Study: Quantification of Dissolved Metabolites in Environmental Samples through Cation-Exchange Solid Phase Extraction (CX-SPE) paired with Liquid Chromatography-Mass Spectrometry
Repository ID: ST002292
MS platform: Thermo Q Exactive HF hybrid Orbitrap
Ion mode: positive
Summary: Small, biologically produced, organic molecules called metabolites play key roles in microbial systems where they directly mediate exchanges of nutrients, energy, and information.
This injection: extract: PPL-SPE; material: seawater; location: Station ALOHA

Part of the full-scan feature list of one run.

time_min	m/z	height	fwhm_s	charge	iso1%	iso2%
4.75	368.228	6.0e4	37	-	-	-
4.75	150.113	2.2e4	24	-	-	-
4.75	257.165	1.9e4	21	-	-	-
4.77	259.166	2.9e4	59	-	-	-
4.77	134.118	2.3e4	26	-	-	-
4.77	312.041	2.0e4	8	-	-	-
4.77	422.203	1.9e4	37	-	-	-
4.78	420.121	1.1e5	237	-	-	-
4.78	126.077	3.2e4	13	-	-	-
4.78	438.193	3.0e4	30	-	-	-
4.78	170.060	2.6e4	18	-	-	-
4.78	180.109	2.5e4	12	-	-	-
4.78	247.166	2.4e4	21	-	-	-
4.78	325.140	2.1e4	12	-	-	-
4.78	279.159	2.1e4	25	-	-	-
4.78	283.129	2.0e4	19	-	-	-
4.78	190.097	2.0e4	9	-	-	-
4.78	194.129	1.9e4	21	-	-	-
4.78	78.956	1.8e4	10	-	-	-
4.80	246.243	4.7e4	217	-	-	-
4.80	722.510	3.7e4	273	-	-	-
4.80	294.134	2.6e4	32	-	-	-
4.80	198.185	2.5e4	181	-	-	-
4.80	153.077	2.3e4	68	-	-	-
4.80	371.327	2.1e4	6	-	-	-
4.80	506.205	2.0e4	12	-	-	-
4.80	146.081	2.0e4	9	-	-	-
4.80	250.144	1.9e4	12	-	-	-
4.82	214.127	2.9e4	151	-	-	-
4.82	268.104	2.7e4	24	-	-	-
4.82	238.108	2.5e4	53	-	-	-
4.82	391.190	2.3e4	24	-	-	-
4.82	493.327	2.1e4	16	-	-	-
4.82	164.093	2.1e4	11	-	-	-
4.82	410.374	2.1e4	42	-	-	-
4.82	91.042	1.9e4	34	-	-	-
4.82	506.040	1.8e4	7	-	-	-
4.83	140.071	1.5e5	30	-	-	-
4.83	319.055	2.8e4	11	-	-	-
4.83	225.123	2.4e4	37	-	-	-
4.83	371.229	2.1e4	19	-	-	-
4.83	226.211	2.0e4	27	-	-	-
4.85	140.107	7.0e4	17	-	-	-
4.85	236.128	2.8e4	115	-	-	-
4.86	273.089	1.1e5	24	-	-	-
4.86	184.097	2.5e4	26	-	-	-
4.86	223.108	2.2e4	12	-	-	-
4.86	340.348	2.0e4	8	-	-	-
4.86	316.321	1.8e4	8	-	-	-
4.88	256.264	2.2e4	43	-	-	-
4.89	161.096	2.8e4	233	-	-	-
4.89	410.182	2.5e4	66	-	-	-
4.89	107.967	1.9e4	10	-	-	-
4.91	318.155	2.0e4	21	-	-	-
4.91	406.056	1.9e4	36	-	-	-
4.91	277.155	1.7e4	8	-	-	-
4.93	163.087	2.8e4	42	-	-	-
4.93	216.124	2.0e4	11	-	-	-
4.93	310.311	1.9e4	12	-	-	-
4.94	166.080	7.0e4	35	-	-	-
4.94	663.454	2.5e4	55	-	-	-
4.94	220.169	2.0e4	15	-	-	-
4.94	279.134	1.9e4	8	-	-	-
4.94	100.051	1.9e4	25	-	-	-
4.96	313.996	4.9e4	137	-	-	-
4.96	206.103	2.4e4	40	-	-	-
4.96	100.087	2.1e4	8	-	-	-
4.96	144.081	2.1e4	18	-	-	-
4.96	302.138	1.9e4	15	-	-	-
4.96	439.211	1.8e4	7	-	-	-
4.97	190.050	7.1e4	445	-	-	-
4.97	342.212	5.1e4	28	-	-	-
4.97	293.150	2.5e4	17	-	-	-
4.97	298.176	2.4e4	32	-	-	-
4.99	85.040	1.8e4	8	-	-	-
4.99	167.118	1.8e4	19	-	-	-
5.00	168.113	2.9e4	79	-	-	-
5.00	430.019	2.0e4	14	-	-	-
5.00	105.034	1.7e4	6	-	-	-
5.02	181.102	3.9e4	26	-	-	-
5.02	138.055	1.9e4	21	-	-	-
5.02	78.956	1.7e4	9	-	-	-
5.04	96.045	1.5e5	20	-	-	-
5.04	103.055	6.2e4	18	-	-	-
5.04	370.234	2.0e4	5	-	-	-
5.04	312.144	1.9e4	8	-	-	-
5.05	268.014	1.4e5	316	-	-	-
5.05	141.047	3.0e4	15	-	-	-
5.05	280.121	2.9e4	70	-	-	-
5.05	251.055	2.7e4	37	-	-	-
5.05	212.164	1.8e4	8	-	-	-
5.05	403.234	1.7e4	17	-	-	-
5.07	613.245	2.0e4	13	-	-	-
5.07	102.055	1.9e4	21	-	-	-
5.07	164.093	1.8e4	15	-	-	-
5.08	176.092	7.2e4	39	-	-	-
5.08	288.290	5.2e4	263	-	-	-
5.08	195.088	2.7e4	24	-	-	-
5.08	197.092	2.6e4	40	-	-	-
5.08	185.092	2.1e4	19	-	-	-
5.08	461.140	1.8e4	6	-	-	-
5.08	695.145	1.7e4	17	-	-	-
5.10	135.097	6.9e4	27	-	-	-
5.10	312.276	4.9e4	289	-	-	-
5.10	354.051	2.4e4	19	-	-	-
5.10	198.112	2.0e4	8	-	-	-
5.10	439.210	1.9e4	6	-	-	-
5.10	89.108	1.9e4	14	-	-	-
5.11	212.900	2.9e4	42	-	-	-
5.13	127.125	4.6e4	17	-	-	-
5.13	369.101	2.9e4	9	-	-	-
5.13	257.165	2.2e4	52	-	-	-
5.14	152.071	5.7e4	30	-	-	-
5.14	141.066	2.0e4	28	-	-	-
5.14	282.170	1.8e4	10	-	-	-
5.16	170.081	7.4e4	20	-	-	-
5.16	276.144	2.7e4	59	-	-	-
5.16	173.130	2.6e4	16	-	-	-
5.16	251.223	2.2e4	8	-	-	-
5.16	172.097	1.8e4	10	-	-	-
5.18	182.118	1.9e4	20	-	-	-
5.21	67.042	6.0e4	494	-	-	-
5.21	224.100	3.1e4	188	-	-	-
5.22	128.131	1.8e5	21	-	-	-
5.22	151.092	3.2e4	36	-	-	-
5.22	381.110	2.8e4	46	-	-	-
5.22	464.993	2.1e4	7	-	-	-
5.22	126.055	2.0e4	24	-	-	-
5.22	213.160	2.0e4	24	-	-	-
5.22	241.003	1.9e4	6	-	-	-
5.22	218.211	1.9e4	24	-	-	-
5.22	86.097	1.7e4	18	-	-	-
5.24	211.294	2.6e4	23	-	-	-
5.24	254.139	2.5e4	34	-	-	-
5.24	102.055	1.7e4	15	-	-	-
5.26	140.143	2.8e4	36	-	-	-
5.27	78.956	2.1e4	20	-	-	-
5.27	130.061	1.9e4	18	-	-	-
5.27	318.155	1.7e4	12	-	-	-
5.27	185.129	1.7e4	8	-	-	-
5.27	115.123	1.7e4	12	-	-	-
5.29	310.310	2.1e4	20	-	-	-
5.32	410.374	2.1e4	21	-	-	-
5.32	121.076	1.8e4	7	-	-	-
5.33	484.058	2.9e4	194	-	-	-
5.33	240.123	2.3e4	6	-	-	-
5.33	177.113	2.0e4	11	-	-	-
5.33	113.060	2.0e4	48	-	-	-
5.33	119.086	1.9e4	18	-	-	-
5.33	439.211	1.9e4	10	-	-	-
5.33	152.107	1.8e4	8	-	-	-
5.33	152.118	1.8e4	27	-	-	-
5.35	294.952	5.7e4	270	-	-	-
5.35	126.078	3.7e4	25	-	-	-
5.35	411.260	2.2e4	14	-	-	-
5.35	100.087	2.1e4	16	-	-	-
5.35	332.186	2.0e4	8	-	-	-
5.35	218.103	1.9e4	16	-	-	-
5.35	294.155	1.8e4	6	-	-	-
5.35	242.284	1.7e4	15	-	-	-
5.37	331.202	2.5e4	118	-	-	-
5.37	210.185	2.3e4	64	-	-	-
5.37	255.207	2.2e4	137	-	-	-
5.37	143.118	1.8e4	22	-	-	-
5.37	206.103	1.8e4	9	-	-	-
5.38	293.150	2.2e4	14	-	-	-
5.38	89.108	2.1e4	7	-	-	-
5.38	371.229	1.9e4	16	-	-	-
5.38	316.321	1.7e4	7	-	-	-
5.38	302.138	1.7e4	10	-	-	-
5.40	174.149	4.3e4	21	-	-	-
5.40	282.191	1.8e4	13	-	-	-
5.41	108.081	2.2e4	8	-	-	-
5.41	289.176	1.9e4	7	-	-	-
5.43	294.134	2.5e4	39	-	-	-
5.43	282.170	1.8e4	6	-	-	-
5.44	312.041	2.0e4	15	-	-	-
5.44	135.044	1.8e4	25	-	-	-
5.46	354.051	2.7e4	33	-	-	-
5.46	391.190	2.6e4	43	-	-	-
5.46	99.081	2.5e4	17	-	-	-
5.46	344.228	1.9e4	8	-	-	-
5.46	224.128	1.7e4	18	-	-	-
5.47	444.380	1.6e5	338	-	-	-
5.47	213.094	1.1e5	18	-	-	-
5.47	324.202	5.5e4	44	-	-	-
5.47	283.165	2.3e4	84	-	-	-
5.47	87.045	2.2e4	17	-	-	-
5.47	167.082	1.9e4	29	-	-	-
5.49	139.098	4.5e4	30	-	-	-
5.49	103.039	2.4e4	26	-	-	-
5.49	399.972	2.2e4	25	-	-	-
5.49	309.145	2.0e4	9	-	-	-
5.49	227.424	1.9e4	11	-	-	-
5.49	146.081	1.7e4	8	-	-	-
5.49	493.327	1.7e4	15	-	-	-
5.51	151.033	2.3e4	18	-	-	-
5.51	198.112	1.9e4	16	-	-	-
5.52	155.082	1.9e4	7	-	-	-
5.52	178.108	1.8e4	13	-	-	-
